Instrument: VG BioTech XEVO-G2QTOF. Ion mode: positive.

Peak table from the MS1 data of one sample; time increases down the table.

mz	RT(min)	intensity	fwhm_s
265.253	11.11	7.8e2	2
235.180	11.11	3.6e2	1
171.149	11.12	8.0e2	6
247.244	11.12	3.7e2	1
525.224	11.12	3.6e2	1
207.159	11.12	6.0e2	5
202.180	11.12	3.1e2	3
371.100	11.12	3.8e2	1
279.234	11.12	3.8e2	2
251.184	11.12	3.2e2	1
600.408	11.13	3.1e2	1
284.292	11.13	4.8e2	1
254.156	11.13	3.3e2	3
281.244	11.13	4.3e2	2
265.250	11.14	6.7e2	0
153.142	11.14	3.3e2	1
289.141	11.14	3.4e2	1
184.133	11.14	3.3e2	3
600.418	11.14	4.6e2	3
354.338	11.15	3.2e2	2
600.403	11.15	5.2e2	1
235.182	11.15	3.6e2	2
207.158	11.15	5.9e2	1
615.409	11.15	4.2e2	1
616.413	11.15	3.3e2	2
270.278	11.15	3.2e2	1
338.339	11.16	5.9e2	1
381.241	11.16	4.3e2	1
354.408	11.16	3.8e2	1
236.147	11.16	3.2e2	1
600.413	11.16	6.8e2	2
245.115	11.16	4.5e2	2
251.187	11.17	4.0e2	1
136.022	11.17	4.4e2	1
142.098	11.17	3.7e2	4
236.143	11.17	3.6e2	3
338.343	11.17	4.9e2	1
207.162	11.17	4.7e2	2
187.125	11.17	3.4e2	1
592.280	11.18	8.4e2	1
181.118	11.18	5.0e2	1
235.180	11.18	5.3e2	2
591.261	11.18	4.4e2	1
158.119	11.18	4.3e2	1
170.095	11.18	3.2e2	2
153.138	11.18	6.2e2	15
112.087	11.18	4.9e2	1
281.250	11.19	4.8e2	1
283.261	11.19	4.5e2	2
589.240	11.19	3.4e2	2
207.160	11.19	5.4e2	4
338.342	11.19	4.1e2	2
391.287	11.19	3.5e2	1
202.180	11.19	3.4e2	2
272.275	11.20	8.2e2	1
281.244	11.20	4.3e2	1
254.153	11.20	3.1e2	2
272.279	11.20	7.1e2	1
245.116	11.20	5.3e2	2
200.165	11.20	4.0e2	1
354.408	11.20	4.1e2	3
599.423	11.20	3.4e2	1
236.139	11.21	5.2e2	1
615.398	11.21	3.3e2	1
242.282	11.21	3.8e2	1
254.156	11.22	3.9e2	3
672.528	11.22	3.4e2	1
270.279	11.22	4.1e2	3
451.285	11.22	5.8e2	2
662.416	11.22	5.0e2	1
202.179	11.22	4.8e2	2
236.145	11.22	3.8e2	3
153.135	11.23	4.0e2	1
163.112	11.23	3.8e2	1
479.284	11.23	7.2e2	2
245.113	11.23	4.8e2	1
662.407	11.23	3.3e2	1
149.023	11.23	3.1e2	2
661.413	11.23	7.7e2	3
615.406	11.23	5.5e2	2
381.243	11.24	4.2e2	2
473.325	11.24	4.6e2	1
251.187	11.24	3.0e2	4
299.202	11.25	8.1e2	1
124.087	11.25	4.8e2	3
228.196	11.25	3.3e2	1
517.347	11.25	3.0e2	1
451.291	11.25	3.3e2	1
299.199	11.26	7.6e2	1
289.138	11.26	4.3e2	1
254.156	11.26	4.1e2	1
202.182	11.26	3.8e2	2
198.149	11.26	3.7e2	3
339.339	11.27	4.9e2	1
281.247	11.27	3.9e2	3
130.163	11.28	3.1e2	1
299.203	11.28	5.4e2	1
184.133	11.28	3.6e2	4
271.279	11.28	4.5e2	1
354.413	11.28	4.3e2	1
349.176	11.28	3.8e2	2
254.154	11.28	3.5e2	1
391.283	11.28	3.4e2	1
130.159	11.28	6.1e2	14
158.117	11.28	4.5e2	7
384.354	11.29	6.6e2	1
235.181	11.29	3.7e2	2
245.116	11.29	6.9e2	5
271.273	11.29	4.3e2	1
202.182	11.29	3.1e2	1
171.151	11.30	4.9e2	2
207.161	11.30	3.8e2	1
112.088	11.30	3.1e2	3
615.403	11.31	5.4e2	1
423.307	11.31	4.2e2	1
661.403	11.31	5.6e2	1
649.428	11.31	3.3e2	1
662.421	11.31	5.2e2	2
200.165	11.31	4.0e2	6
242.283	11.31	3.6e2	1
124.087	11.31	5.4e2	2
600.429	11.32	4.3e2	2
271.277	11.32	3.3e2	3
661.414	11.32	8.6e2	2
254.155	11.32	5.0e2	1
153.141	11.32	4.5e2	1
600.417	11.32	8.3e2	2
381.240	11.32	4.6e2	2
171.147	11.32	6.2e2	1
615.411	11.32	4.0e2	1
251.182	11.32	3.5e2	2
451.282	11.33	3.4e2	1
207.158	11.33	5.2e2	1
184.132	11.33	3.9e2	1
339.340	11.33	3.7e2	1
184.135	11.33	3.4e2	2
479.274	11.33	4.6e2	2
158.117	11.34	6.2e2	12
240.159	11.34	8.7e2	7
349.173	11.34	4.1e2	1
339.351	11.34	3.3e2	1
600.402	11.34	3.1e2	1
600.416	11.34	5.1e2	1
236.961	11.34	3.8e2	1
207.157	11.34	3.6e2	1
171.149	11.35	7.0e2	8
202.179	11.35	4.2e2	1
351.195	11.35	3.7e2	1
354.411	11.35	5.0e2	3
422.309	11.36	5.1e2	1
207.162	11.36	3.9e2	1
339.346	11.36	3.5e2	1
182.190	11.36	3.7e2	1
236.139	11.36	3.0e2	1
525.225	11.36	5.8e2	4
226.179	11.37	7.0e2	3
112.087	11.37	4.5e2	4
200.164	11.37	3.9e2	3
143.126	11.37	3.7e2	1
181.124	11.37	3.3e2	2
236.960	11.37	3.0e2	1
236.143	11.38	4.4e2	2
339.341	11.38	4.4e2	2
335.198	11.38	3.3e2	2
606.280	11.38	4.7e2	1
240.157	11.38	6.8e2	1
367.188	11.38	3.9e2	2
606.268	11.39	5.6e2	0
289.136	11.39	3.9e2	1
299.198	11.39	3.2e2	1
251.184	11.39	3.1e2	1
289.143	11.40	6.2e2	9
254.156	11.40	4.5e2	1
354.403	11.40	3.3e2	1
610.303	11.41	3.7e2	2
599.415	11.41	3.3e2	2
349.172	11.41	3.2e2	0
240.160	11.45	6.4e2	6
234.963	11.45	3.3e2	3
525.220	11.45	3.0e2	2
289.144	11.45	5.5e2	3
349.176	11.45	3.8e2	3
251.182	11.45	3.6e2	4
207.160	11.46	3.3e2	2
354.409	11.46	4.8e2	4
236.144	11.46	3.4e2	0
130.162	11.46	4.1e2	1
610.171	11.46	4.0e2	1
367.182	11.47	3.4e2	1
282.299	11.47	3.2e2	0
354.402	11.47	3.3e2	1
525.226	11.48	3.7e2	2
607.280	11.48	3.6e2	1
245.115	11.48	8.5e2	2
490.288	11.48	3.6e2	1
282.298	11.49	4.5e2	0
512.304	11.49	4.3e2	1
254.155	11.49	3.6e2	4
171.149	11.49	5.2e2	3
490.296	11.49	3.6e2	1
